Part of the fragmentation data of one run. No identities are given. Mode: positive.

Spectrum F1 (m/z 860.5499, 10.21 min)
141.0749 111
144.8996 113
216.1177 102
266.1613 131
334.8498 110
378.1860 164
415.1733 195
471.2359 179
527.3157 159
543.3643 106
559.5770 111
619.2739 150
722.3156 102
782.5483 106
856.5700 153
858.5299 166
858.6425 115
860.5458 999

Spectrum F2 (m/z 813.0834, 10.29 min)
117.0904 999
118.0922 304
132.1032 556
175.1310 444
186.1223 699
203.1262 496
215.1426 480
221.1380 312
222.1354 296
233.1748 587
244.1677 611
251.1815 272
273.1818 312
287.6895 280
291.2239 320
302.2120 284
737.4860 296
810.5007 304

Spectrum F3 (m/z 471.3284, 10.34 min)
149.1389 148
160.1076 364
162.9068 115
175.0371 121
209.1086 141
230.1342 132
232.1035 130
265.7942 121
286.0190 148
288.2291 540
300.3171 143
313.0758 132
316.2374 115
362.2335 225
413.2296 121
428.9794 119
469.3870 459
471.3286 999

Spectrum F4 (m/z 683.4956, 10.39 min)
117.0907 395
176.1095 361
176.1335 289
185.1635 280
229.1390 319
308.1476 523
309.1562 302
337.2363 285
385.3410 293
516.1146 276
519.3668 816
520.3752 459
604.4134 298
626.4421 306
628.4638 306
655.3069 280
680.4596 395
683.4982 999

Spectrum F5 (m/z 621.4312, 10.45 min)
86.0990 135
175.0161 148
184.8928 175
371.1559 130
392.4321 144
414.2203 139
424.3068 132
453.1714 148
476.0036 132
488.3745 157
518.9765 137
555.4308 159
559.5190 164
562.3864 132
619.3648 490
619.4323 310
619.4927 150
621.4300 999

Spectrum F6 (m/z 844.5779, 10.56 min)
115.0722 184
117.0920 482
157.1037 184
173.0809 220
175.1322 387
186.1212 892
215.1395 274
216.8899 187
233.1876 247
244.1629 241
291.2212 363
291.9299 187
339.1886 187
535.3628 256
737.5352 208
841.5446 300
842.6012 214
844.5839 999

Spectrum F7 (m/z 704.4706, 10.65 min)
100.0874 129
157.1219 147
157.1513 135
186.1228 155
215.1654 163
216.1677 298
233.1774 143
287.1845 151
291.2210 210
313.2036 131
369.0002 129
460.9803 143
561.4788 145
589.5278 149
701.5074 999
702.5094 387
702.7042 177
704.4666 550

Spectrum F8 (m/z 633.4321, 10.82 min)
117.0857 117
129.0528 119
147.0782 111
172.9845 119
175.0352 117
177.1270 137
247.2033 113
254.1100 109
301.1940 111
361.2664 137
407.2761 121
422.9540 113
449.2586 113
517.2498 129
521.3137 306
584.9323 111
631.4043 280
633.4337 999

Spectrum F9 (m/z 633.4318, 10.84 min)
97.1010 108
157.0890 110
161.0226 115
176.0677 130
184.8921 115
193.1166 125
241.0682 255
297.9597 136
300.8559 123
311.0823 128
325.2795 121
336.9924 125
430.8441 117
514.3558 130
521.3041 323
522.3097 206
631.4090 164
633.4324 999

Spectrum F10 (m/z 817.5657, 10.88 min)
169.0797 243
179.1089 278
209.0778 255
283.1174 278
320.1942 317
338.1101 247
413.2313 255
475.2944 372
699.9985 274
721.0560 286
734.0052 259
814.5422 591
815.0486 764
815.5430 333
815.5681 591
816.0277 564
816.0647 372
817.5657 999

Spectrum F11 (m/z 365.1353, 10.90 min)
75.9943 753
91.9085 953
97.1066 507
104.0962 876
130.1592 507
183.1861 999
184.1802 569
186.1848 860
214.0303 446
298.2371 860
300.2213 584
319.1840 692
324.3223 446
349.3650 569
350.3243 584
362.9377 676
363.1915 645
363.2521 815

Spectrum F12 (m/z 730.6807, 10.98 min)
97.0494 98
195.1500 210
206.1891 127
215.2072 175
249.2220 98
367.4164 98
369.3014 106
488.4243 103
617.5289 130
618.5277 126
673.6023 100
685.5907 139
686.5790 100
686.6135 98
727.6255 149
728.1333 141
728.6517 190
730.6763 999

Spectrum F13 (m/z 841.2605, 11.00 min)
50.9259 430
87.0651 999
117.1139 555
175.1697 348
195.1638 319
200.1673 676
203.1678 531
204.1785 459
234.0497 323
236.2203 459
251.2066 343
261.2232 748
287.7790 348
295.9236 323
319.2726 381
553.4944 463
604.3248 333
841.2570 835

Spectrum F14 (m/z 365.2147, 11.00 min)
51.0253 576
83.1041 458
93.0930 411
166.1892 752
183.2240 999
184.2094 482
222.1481 564
233.1927 529
237.2114 717
249.1625 705
264.1920 505
301.2760 435
319.2960 552
324.3928 623
363.2476 705
363.2817 940
363.3120 658
363.3537 564

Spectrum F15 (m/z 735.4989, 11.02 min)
101.0579 80
107.9667 91
148.8986 97
193.0854 143
221.0811 188
239.0896 121
279.0899 85
281.1081 88
391.2749 108
619.4944 92
673.4681 86
676.4672 82
731.5137 138
732.4388 98
732.5341 87
733.4862 387
733.9933 86
735.5016 999

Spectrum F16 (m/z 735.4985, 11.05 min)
131.9271 122
193.0864 151
216.0764 115
233.1781 119
239.0920 320
257.1020 140
323.1200 113
350.7405 140
416.2741 115
565.3413 115
623.3751 191
675.4729 127
731.5258 115
732.4420 125
732.5557 180
733.4327 120
733.4871 423
735.4988 999

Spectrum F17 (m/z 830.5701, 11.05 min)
200.1121 121
203.1259 177
216.9217 110
217.9271 121
234.0076 108
267.2124 122
334.1645 281
335.1741 119
379.1181 108
450.3067 119
464.2967 131
473.2734 108
529.4356 113
576.3843 106
613.3499 122
718.4700 115
828.5503 243
830.5728 999

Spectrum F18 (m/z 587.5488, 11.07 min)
90.9790 76
109.1061 97
115.0809 89
117.0894 85
158.9578 80
201.1432 80
271.2317 115
292.2258 77
309.1356 76
311.2854 84
316.9579 77
473.3153 76
545.5861 105
563.3831 90
584.8740 86
585.5665 84
585.8840 101
587.5507 999

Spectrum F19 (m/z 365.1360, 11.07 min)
89.0646 999
130.1593 797
162.0432 443
169.1028 645
183.1862 771
185.0934 544
213.0080 658
243.9089 582
244.1853 455
300.0459 455
304.8514 658
304.8757 379
305.1326 569
306.9341 822
324.3334 632
363.1578 506
363.2866 455

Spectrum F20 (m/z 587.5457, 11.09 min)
95.0838 116
157.0986 133
181.1013 103
186.1223 133
222.9715 113
224.1605 122
227.9654 103
233.9105 111
317.2122 103
341.1866 107
449.3164 102
456.2834 103
459.3246 105
547.4953 118
583.5325 122
584.8826 102
585.4762 137
587.5488 999

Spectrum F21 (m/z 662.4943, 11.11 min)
89.0568 137
120.1008 158
186.1220 119
199.0925 139
212.0365 127
242.2809 168
256.9371 170
295.1903 125
297.0498 123
322.7126 168
372.7160 143
448.3158 158
510.5631 131
511.5482 135
526.9982 121
550.3719 272
591.4675 133
662.4963 999

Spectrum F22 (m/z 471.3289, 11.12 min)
132.9864 107
142.1199 131
162.0553 118
172.1170 120
173.1172 126
175.0555 104
184.8900 120
199.9686 104
274.1656 150
295.1957 165
329.1583 128
357.1394 104
368.2621 107
413.3507 113
425.3152 148
469.3868 107
469.5629 111
471.3233 999

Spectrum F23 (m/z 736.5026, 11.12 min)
74.0622 150
117.0874 194
193.0849 196
221.0815 179
222.0875 152
226.9508 159
237.0815 183
239.0905 999
239.1196 123
240.0960 298
255.0922 165
257.1066 296
308.1393 216
329.0934 130
732.5298 143
733.5359 254
733.6358 124
736.4973 441

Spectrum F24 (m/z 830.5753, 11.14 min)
203.1358 73
214.1585 61
275.1647 62
329.1485 65
332.1495 94
332.2031 69
334.1658 106
335.1708 62
487.3834 80
555.3526 67
575.3649 95
717.4298 67
768.5522 94
770.5616 122
771.5654 116
792.6181 59
828.5569 247
830.5773 999

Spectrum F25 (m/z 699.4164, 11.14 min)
53.0837 58
87.0437 56
90.9771 64
117.0952 70
131.0362 71
196.1755 58
333.2075 63
356.0819 66
357.1631 67
380.1650 58
430.9263 62
494.9479 67
559.5134 66
582.8901 59
611.4674 60
696.5621 71
697.4434 102
699.4133 999

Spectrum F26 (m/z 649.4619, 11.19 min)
123.0884 59
190.1306 40
195.0676 42
213.0786 180
214.0789 42
337.1109 43
365.1973 51
425.2134 60
477.3180 130
490.3479 40
535.3194 76
537.3356 138
538.3384 60
589.4340 75
646.4955 56
647.4426 461
647.5322 48
649.4616 999

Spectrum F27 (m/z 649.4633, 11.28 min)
137.0561 79
211.0586 364
213.0752 352
229.0704 105
304.1610 80
423.1995 93
424.1890 117
475.3093 94
477.3217 93
535.3239 141
536.3270 198
537.3362 136
587.4264 149
588.4348 130
589.4377 105
646.4069 97
647.4467 999
649.4646 878

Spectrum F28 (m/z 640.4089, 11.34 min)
87.0484 239
118.0906 201
206.1367 185
249.0783 220
311.2980 182
312.0446 207
336.9861 204
371.1774 214
371.2234 214
379.0781 185
389.2552 185
437.9886 236
454.2160 198
496.3263 185
555.4344 204
637.4521 195
638.5308 185
640.4151 999

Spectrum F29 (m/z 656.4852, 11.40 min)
153.0879 99
162.0479 121
162.0706 102
175.0793 95
206.8982 96
208.8874 146
225.0750 110
240.1908 105
265.8980 129
320.1005 107
322.9807 99
371.1691 110
390.2692 99
432.2408 129
544.3542 326
545.3511 188
546.3729 394
656.4837 999

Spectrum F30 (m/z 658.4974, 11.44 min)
176.0689 52
225.0755 74
231.0540 45
327.9967 34
377.1902 33
388.2454 56
405.0773 33
432.2350 71
434.2518 47
523.5947 35
544.3556 234
545.3574 98
546.3723 211
547.3798 82
548.3685 34
576.8640 33
656.4817 460
658.4978 999

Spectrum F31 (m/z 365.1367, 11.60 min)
90.9754 369
91.0548 999
100.1150 868
149.1343 511
158.0944 642
158.9654 559
181.9451 416
183.1919 523
219.2118 535
223.8542 452
229.0052 583
271.1495 285
305.1548 511
335.3043 785
338.3470 630
349.3241 690
363.1006 571

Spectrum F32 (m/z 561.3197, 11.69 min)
157.9962 173
256.2676 161
282.2734 155
299.1426 158
322.9010 163
324.3387 158
326.3071 166
346.8671 178
371.1722 161
409.2374 166
489.2695 171
491.3031 161
501.2450 171
515.3184 257
557.5392 166
559.3848 999
559.5123 938
561.3200 974

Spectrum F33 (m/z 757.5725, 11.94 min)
158.9640 102
161.0158 110
203.1398 138
229.1572 115
272.1933 111
298.0332 121
320.1316 104
323.1299 123
355.0793 102
360.2072 104
381.2805 100
401.2346 136
433.2180 98
456.8050 117
467.1794 119
553.4134 104
754.4482 135
757.5729 999

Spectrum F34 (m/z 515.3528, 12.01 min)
106.9656 126
107.0806 104
107.9653 98
135.0004 104
175.0378 108
208.9484 110
257.2696 108
284.2745 104
285.2775 110
311.1208 116
315.1909 116
328.2081 116
370.1429 122
411.2816 118
469.3260 149
471.3262 112
513.3658 120
515.3549 999

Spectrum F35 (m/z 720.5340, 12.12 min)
130.0636 132
158.9638 240
162.9929 132
175.1290 329
227.9519 132
243.9440 132
324.1393 204
368.8954 125
394.7426 134
437.2947 249
443.2721 155
496.2984 143
527.3329 148
608.4164 567
609.4198 226
650.9664 137
701.5945 139
720.5338 999

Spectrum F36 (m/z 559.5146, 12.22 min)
82.9502 117
158.9630 134
216.9153 205
218.9147 180
308.9641 123
311.3026 143
357.1522 169
375.2002 130
401.2001 130
445.2260 117
457.2694 171
469.3271 115
515.3155 374
516.3159 125
557.3516 123
557.4835 151
557.5608 125
559.5139 999

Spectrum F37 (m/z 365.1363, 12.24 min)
86.0604 791
105.0333 624
144.0630 721
150.0533 527
158.9629 541
161.0122 597
162.0228 694
162.0582 611
184.8931 888
231.0191 652
233.0753 347
242.8262 860
243.0772 777
280.1463 999
283.1020 874
324.3258 902
342.7418 666
363.1876 666

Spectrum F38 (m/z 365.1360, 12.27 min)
90.9782 999
123.0093 606
147.1091 542
162.0454 563
183.1859 701
185.8917 372
199.1292 478
217.0888 351
226.9459 733
227.9563 468
258.9584 351
271.2376 500
283.2590 425
297.1392 330
324.3292 361
356.8055 606
363.1514 393

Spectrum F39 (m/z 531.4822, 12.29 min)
90.9748 122
158.9727 128
162.0503 126
175.0312 135
176.0634 133
214.0095 131
242.8723 133
261.0353 126
283.2588 126
329.2486 161
446.1905 141
491.0447 124
511.0275 128
519.3886 122
521.3477 135
529.3258 209
529.3985 194
531.4850 999

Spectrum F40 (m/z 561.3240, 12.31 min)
91.0034 183
131.0130 161
134.0384 171
158.9645 304
162.9955 163
172.9864 153
223.8863 146
227.1253 143
289.0020 141
310.1385 161
310.3065 200
337.9624 153
424.8758 143
515.3152 388
516.3177 262
559.3818 579
559.5129 999
561.3213 534

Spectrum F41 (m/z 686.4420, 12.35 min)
87.0439 394
101.0976 348
117.0956 468
185.8937 354
200.1255 520
226.9503 531
229.1395 440
239.0570 697
394.9908 337
401.0587 394
422.3421 343
532.8379 388
549.4847 354
683.4340 999
683.5552 468
684.4406 668
686.4413 405
686.4487 708

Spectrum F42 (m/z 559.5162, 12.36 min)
87.0440 151
90.9787 133
123.0355 125
259.1082 139
329.1868 117
339.0741 151
354.2672 121
354.8998 129
355.1695 131
375.4456 121
457.2977 131
502.5152 117
515.3152 304
536.5347 129
537.9677 159
556.3299 135
557.4133 147
559.5145 999

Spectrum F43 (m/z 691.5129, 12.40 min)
118.0923 81
131.0313 67
157.1215 67
192.9618 72
220.9618 77
226.9502 167
241.1598 68
256.1197 75
293.9991 74
465.2465 111
512.4097 69
521.4037 74
551.4853 68
577.3704 184
579.3911 134
689.4424 97
689.4941 798
691.5121 999

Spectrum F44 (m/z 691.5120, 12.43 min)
117.0900 44
127.1493 39
158.9658 40
216.9255 57
226.9489 75
313.2741 42
386.1971 53
465.2320 57
574.9747 51
577.3681 73
579.3818 218
609.4838 44
633.4388 44
653.2949 41
688.4646 46
689.4402 70
689.4980 240
691.5140 999

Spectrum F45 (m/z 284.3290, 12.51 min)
109.0540 139
132.0414 106
142.1556 104
146.0539 204
147.0705 114
147.0922 110
175.0583 255
185.1390 110
186.0523 999
186.1009 112
187.0584 225
189.0736 114
196.0776 110
200.0672 123
202.0832 137
214.0882 104
271.1295 137
284.3319 239

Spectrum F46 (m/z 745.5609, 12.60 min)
87.0409 110
185.8900 99
197.1100 95
216.9198 99
300.0089 113
466.9417 102
467.8013 113
475.2649 102
488.3025 124
498.1521 101
535.3879 95
607.4940 101
631.4401 101
669.4509 95
676.0922 93
742.7737 101
743.5646 143
745.5579 999

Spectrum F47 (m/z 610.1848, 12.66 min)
149.0444 168
221.0806 278
239.0942 248
267.9999 95
281.0501 192
285.0091 305
286.0128 110
299.0606 423
301.0619 209
327.3330 100
344.9787 118
355.0698 999
356.0715 387
357.0669 219
415.0419 97
418.9970 129
489.0512 125
559.3695 107

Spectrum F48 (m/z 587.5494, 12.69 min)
103.0341 123
162.0481 123
199.1322 135
216.9250 125
242.9440 125
311.0010 118
316.2359 125
337.9632 140
339.1446 128
382.9993 152
385.1863 307
387.3377 138
390.9927 142
431.1198 142
459.3147 154
470.9131 138
585.4592 174
587.5505 999

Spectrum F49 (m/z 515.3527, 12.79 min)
64.9980 195
80.9471 219
90.9852 271
117.0938 168
140.9610 204
144.9900 168
162.0072 168
176.0682 360
177.0733 177
188.9559 168
205.0891 244
243.9453 228
252.8713 177
256.2693 189
262.8562 174
312.2215 171
513.4180 171
515.3505 999

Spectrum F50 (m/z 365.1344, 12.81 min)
90.9743 999
111.0812 641
128.1439 641
158.9566 716
162.0242 745
166.1581 865
176.1516 999
177.1609 701
184.8917 999
213.1121 879
237.1781 671
257.1478 567
276.1610 775
279.1355 537
300.8103 581
307.1564 910
351.2772 641
362.1653 477

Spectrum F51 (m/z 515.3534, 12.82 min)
89.0588 119
158.9643 178
160.0323 146
184.1072 123
226.9579 198
241.1346 135
252.8832 116
266.0668 121
269.9820 125
284.2590 185
310.8396 164
341.1719 137
343.1502 116
412.2769 121
445.2466 130
480.7956 119
512.4968 132
515.3540 999

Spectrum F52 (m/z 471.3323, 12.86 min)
100.0360 165
135.0031 134
162.0489 140
172.1416 125
213.2323 134
253.2369 154
256.2670 127
274.7010 118
283.1671 118
326.1739 129
329.1895 143
339.1463 116
343.2332 134
371.1583 147
402.2659 125
417.1575 122
469.3856 270
471.3286 999

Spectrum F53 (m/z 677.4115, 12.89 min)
120.0820 137
158.1327 95
221.1686 130
227.2618 93
231.1593 98
235.1326 116
319.2281 100
399.2930 116
537.3954 348
538.4016 168
538.8345 132
549.4863 107
551.3331 120
631.4178 111
632.4101 109
663.4957 102
675.5346 107
677.4125 999

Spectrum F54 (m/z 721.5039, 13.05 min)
117.0919 83
165.0096 65
175.1302 72
180.1182 79
216.9220 66
264.9331 76
313.1958 74
371.1831 73
385.2316 72
551.3309 104
557.6074 64
607.3810 91
608.3832 98
685.4333 999
686.4354 92
686.4926 69
688.4263 69
719.5598 138

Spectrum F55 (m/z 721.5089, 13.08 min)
132.9873 51
144.0852 48
203.1332 102
270.8203 46
321.2417 49
394.2482 70
485.7935 41
538.4054 44
551.2444 52
551.3304 81
553.3374 77
606.3974 50
607.3906 112
608.4055 46
685.3479 53
685.4360 999
686.4348 87
704.4781 47

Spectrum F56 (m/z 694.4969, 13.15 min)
90.9812 162
139.0731 159
200.9562 297
216.9243 204
226.9501 588
362.1972 179
495.2644 718
550.4944 264
551.3307 999
552.3219 291
607.3914 598
608.3979 682
609.3986 329
663.4527 842
663.5284 217
664.4544 316
691.4716 199
691.5609 232

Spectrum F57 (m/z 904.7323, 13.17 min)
226.9506 194
242.2845 999
243.2881 227
244.2904 76
245.1528 59
294.9390 76
355.0763 67
362.9238 99
430.9134 155
566.8901 61
607.3989 112
608.3843 61
634.8932 91
663.4503 236
664.4526 217
770.8543 67
791.0142 58
904.7457 65

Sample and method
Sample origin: Pseudomonas aeruginosa
Instrument: maXis
Preparation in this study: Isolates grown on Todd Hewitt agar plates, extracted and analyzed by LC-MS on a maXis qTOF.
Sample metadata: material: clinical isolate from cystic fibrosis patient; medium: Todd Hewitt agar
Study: CF Strains Todd Hewitt Agar
MassIVE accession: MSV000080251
